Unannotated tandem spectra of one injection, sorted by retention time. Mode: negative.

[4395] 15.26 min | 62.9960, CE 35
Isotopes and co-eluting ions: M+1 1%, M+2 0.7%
msms = [(62.9961,999)]

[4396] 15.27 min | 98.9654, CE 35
msms = [(81.9519,999)]

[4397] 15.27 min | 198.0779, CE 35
msms = [(50.0177,108),(65.0133,232),(68.9357,117),(76.1035,161),(78.9172,127),(78.9577,275),(93.0332,237),(96.9684,245),(98.9546,166),(106.0396,243),(117.9274,329),(130.0398,158),(132.9832,165),(137.9394,310),(138.9358,285),(139.9353,143),(144.0558,305),(156.0558,287),(157.0513,309),(159.8103,129),(171.0666,999),(172.9762,259),(198.0778,553)]

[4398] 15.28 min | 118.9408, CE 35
msms = [(91.0287,7),(95.9510,294),(118.9408,999)]

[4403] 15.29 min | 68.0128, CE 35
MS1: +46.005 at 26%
msms = [(50.0024,340),(64.0872,6),(65.9973,33),(68.0130,999)]

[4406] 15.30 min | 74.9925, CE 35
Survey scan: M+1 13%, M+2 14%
msms = [(74.9925,999)]

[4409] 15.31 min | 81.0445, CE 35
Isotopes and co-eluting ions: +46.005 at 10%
msms = [(64.0179,47),(65.0132,159),(78.9578,18),(81.0445,999)]

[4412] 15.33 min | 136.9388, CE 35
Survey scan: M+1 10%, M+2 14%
msms = [(136.8616,8),(136.9389,999)]

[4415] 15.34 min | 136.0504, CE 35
msms = [(63.9614,113),(65.0131,233),(67.0289,136),(68.0129,124),(78.9578,148),(79.9560,122),(95.0236,155),(95.9511,121),(96.0316,280),(106.0398,183),(109.0393,326),(117.8610,110),(118.0400,290),(136.0506,999)]

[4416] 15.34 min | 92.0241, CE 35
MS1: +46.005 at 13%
msms = [(50.0024,102),(51.0057,29),(56.0339,16),(65.0132,999),(92.0241,643)]

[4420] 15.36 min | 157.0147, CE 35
msms = [(65.0133,85),(69.0333,44),(71.0126,11),(74.9925,80),(77.9643,7),(78.9721,43),(79.9798,50),(80.9680,8),(89.0133,33),(90.9701,729),(91.0289,34),(92.0493,137),(93.0526,599),(96.9590,16),(106.0398,9),(113.0234,10),(113.0595,7),(115.0288,73),(116.0244,11),(130.0399,284),(132.9836,8),(133.9839,37),(157.0151,999)]

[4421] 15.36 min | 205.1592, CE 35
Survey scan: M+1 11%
msms = [(74.9925,14),(125.0234,7),(136.9385,5),(189.1278,8),(205.1591,999)]

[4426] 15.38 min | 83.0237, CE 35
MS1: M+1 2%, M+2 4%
msms = [(65.0133,9),(66.9579,11),(83.0238,999)]

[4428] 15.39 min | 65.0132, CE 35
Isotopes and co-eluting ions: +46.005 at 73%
msms = [(64.0055,33),(64.9690,8),(65.0133,999)]

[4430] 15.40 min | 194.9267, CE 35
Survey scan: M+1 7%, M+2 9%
msms = [(96.9588,999),(136.9390,435),(154.9127,11),(176.8945,11),(194.9299,436)]

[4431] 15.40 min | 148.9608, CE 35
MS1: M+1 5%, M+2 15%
msms = [(63.9758,10),(74.9925,574),(81.0444,13),(96.0139,13),(106.0397,34),(122.8757,11),(148.9608,999)]

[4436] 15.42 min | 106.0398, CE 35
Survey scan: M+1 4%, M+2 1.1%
msms = [(59.9952,7),(64.0180,101),(65.0133,154),(106.0398,999)]

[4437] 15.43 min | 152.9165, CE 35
msms = [(78.9578,7),(152.9166,999)]

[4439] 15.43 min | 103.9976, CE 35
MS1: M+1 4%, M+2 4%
msms = [(60.0078,999),(75.9934,102),(83.0553,103)]

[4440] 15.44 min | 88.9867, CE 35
msms = [(59.0126,109),(60.9919,999),(83.8993,68),(88.9867,776)]

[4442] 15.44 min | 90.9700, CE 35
msms = [(50.0024,35),(59.9661,8),(61.9631,7),(68.0116,7),(74.9895,77),(90.9701,999)]

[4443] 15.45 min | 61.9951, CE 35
msms = [(61.9871,999),(61.9952,249)]

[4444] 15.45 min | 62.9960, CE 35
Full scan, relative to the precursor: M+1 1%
msms = [(60.9919,5),(62.9961,999)]

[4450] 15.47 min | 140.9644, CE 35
msms = [(52.9004,17),(63.9613,125),(64.0316,20),(68.0603,17),(74.9926,999),(75.9408,17),(75.9482,17),(75.9505,21),(85.8719,18),(93.0335,22),(97.0396,19),(122.9059,25)]

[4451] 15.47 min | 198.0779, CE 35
msms = [(61.9871,140),(65.0132,232),(75.9685,63),(78.9175,102),(78.9576,110),(80.9508,60),(93.0334,87),(96.9682,89),(105.0445,92),(106.0399,111),(116.8439,72),(130.0396,98),(132.9832,173),(137.9395,160),(138.9363,239),(139.9355,129),(141.0004,87),(144.0558,79),(156.0557,183),(157.0511,190),(158.0589,108),(160.8411,407),(162.8383,999),(171.0669,550),(172.8924,62),(172.9761,153),(198.0780,329)]

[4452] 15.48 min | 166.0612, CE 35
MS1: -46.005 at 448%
msms = [(72.9827,26),(76.0386,23),(78.9577,33),(79.9561,999),(80.9639,94),(81.0444,32),(82.0398,47),(87.1093,24),(97.0390,31),(122.0316,44),(124.0505,90),(139.0508,29)]

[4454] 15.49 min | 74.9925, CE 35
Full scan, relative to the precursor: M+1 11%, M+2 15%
msms = [(74.9925,999)]

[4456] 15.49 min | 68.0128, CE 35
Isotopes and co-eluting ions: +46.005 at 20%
msms = [(50.0024,361),(65.9973,28),(68.0129,999)]

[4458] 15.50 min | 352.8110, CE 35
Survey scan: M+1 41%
msms = [(64.9648,42),(75.9250,41),(96.9588,614),(117.9035,48),(136.9390,126),(152.9167,154),(216.8965,62),(220.0697,44),(226.8699,41),(232.8738,349),(234.9084,56),(250.8847,252),(254.8556,346),(257.8865,41),(272.8541,999),(290.8645,617),(300.8551,44),(303.8269,257),(312.8468,113),(326.8331,50),(326.8584,44),(326.8688,44),(326.8886,276),(343.9434,46),(352.8091,823)]

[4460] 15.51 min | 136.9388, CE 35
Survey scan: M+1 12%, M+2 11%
msms = [(136.8616,6),(136.8910,7),(136.9389,999)]

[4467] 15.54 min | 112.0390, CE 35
msms = [(50.1627,174),(54.4473,191),(63.9342,229),(66.6849,188),(70.0286,246),(72.5460,254),(75.8034,182),(79.1730,189),(79.2885,219),(112.0394,999)]

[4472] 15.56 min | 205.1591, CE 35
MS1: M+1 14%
msms = [(74.9924,19),(80.1115,5),(136.9387,9),(205.1591,999)]

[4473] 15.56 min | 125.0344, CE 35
msms = [(65.9973,653),(67.0289,767),(114.1352,448),(125.0343,999)]

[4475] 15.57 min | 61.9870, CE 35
msms = [(61.9871,999),(61.9951,239)]

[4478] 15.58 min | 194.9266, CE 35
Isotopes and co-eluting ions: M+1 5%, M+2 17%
msms = [(96.9588,999),(136.9389,809),(138.9362,11),(154.9125,13),(154.9495,18),(176.8943,37),(194.9298,812)]

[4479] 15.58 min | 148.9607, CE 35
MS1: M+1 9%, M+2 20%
msms = [(52.9587,10),(74.9926,570),(75.9713,10),(87.0073,11),(106.0398,28),(121.0281,13),(148.9609,999)]

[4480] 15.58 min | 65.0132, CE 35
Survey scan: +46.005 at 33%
msms = [(64.0055,21),(64.9691,8),(65.0133,999)]

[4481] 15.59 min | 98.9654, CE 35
msms = [(81.9518,206),(98.9628,999)]

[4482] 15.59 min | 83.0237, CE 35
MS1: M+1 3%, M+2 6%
msms = [(56.0003,6),(65.0133,14),(83.0238,999)]

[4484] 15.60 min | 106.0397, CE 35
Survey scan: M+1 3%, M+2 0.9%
msms = [(59.9953,6),(64.0180,97),(65.0133,133),(69.9623,7),(70.0234,8),(86.9220,6),(95.0003,6),(106.0398,999)]

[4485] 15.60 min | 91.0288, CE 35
msms = [(50.0024,203),(73.0569,38),(74.9895,529),(86.9403,38),(91.0289,999)]

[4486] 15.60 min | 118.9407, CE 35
msms = [(65.0133,7),(91.0289,17),(92.0130,11),(95.9510,292),(118.9408,999)]

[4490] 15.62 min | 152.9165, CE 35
msms = [(74.9925,6),(78.9577,11),(152.9165,999)]

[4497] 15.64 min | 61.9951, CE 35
msms = [(61.9871,999),(61.9951,241)]

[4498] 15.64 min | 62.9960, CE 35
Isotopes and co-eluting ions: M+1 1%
msms = [(60.9918,5),(62.9961,999)]

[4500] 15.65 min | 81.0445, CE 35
msms = [(64.0181,42),(65.0133,174),(81.0445,999)]

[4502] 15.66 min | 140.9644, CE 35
msms = [(62.9977,16),(63.9611,80),(70.0711,16),(74.9925,999),(75.9933,17),(92.0332,20),(93.0332,24),(93.1152,17),(99.0550,19),(110.8833,15),(112.9869,20),(140.9641,16)]

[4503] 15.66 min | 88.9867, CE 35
msms = [(59.0127,62),(60.9918,999),(72.9185,55),(88.9867,704)]

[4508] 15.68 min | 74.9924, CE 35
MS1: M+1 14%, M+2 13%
msms = [(74.9925,999)]

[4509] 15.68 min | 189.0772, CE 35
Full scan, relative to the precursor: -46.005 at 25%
msms = [(65.0133,94),(65.9973,66),(72.9007,38),(74.9925,222),(82.0397,63),(90.9699,61),(100.9574,48),(106.0399,201),(109.0395,39),(120.0555,129),(132.9832,57),(133.9840,39),(134.9810,127),(147.0666,193),(148.0505,131),(148.9608,999),(150.9654,51),(162.0661,113),(174.9404,129),(189.0773,180)]

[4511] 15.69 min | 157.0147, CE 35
msms = [(61.9693,10),(65.0133,82),(74.9926,129),(77.9642,10),(78.9720,39),(79.9800,57),(89.0133,39),(90.9701,946),(91.0289,33),(92.0493,156),(93.0527,573),(93.9591,11),(106.0398,13),(115.0290,97),(116.0242,21),(130.0400,260),(133.9840,47),(134.9807,10),(157.0152,999)]

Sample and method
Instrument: Q Exactive
Study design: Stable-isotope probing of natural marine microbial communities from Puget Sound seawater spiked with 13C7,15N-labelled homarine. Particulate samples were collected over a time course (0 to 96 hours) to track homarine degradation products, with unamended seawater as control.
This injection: material: marine particulate matter on filter; setting: Puget Sound seawater, 8 m depth, summer; treatment: 13C7,15N-labelled homarine; latitude and longitude as deposited: 48.15 N, 123.01 W; method: HILIC negative mode DDA; time: 96 hours; dose: 90 nM
Project: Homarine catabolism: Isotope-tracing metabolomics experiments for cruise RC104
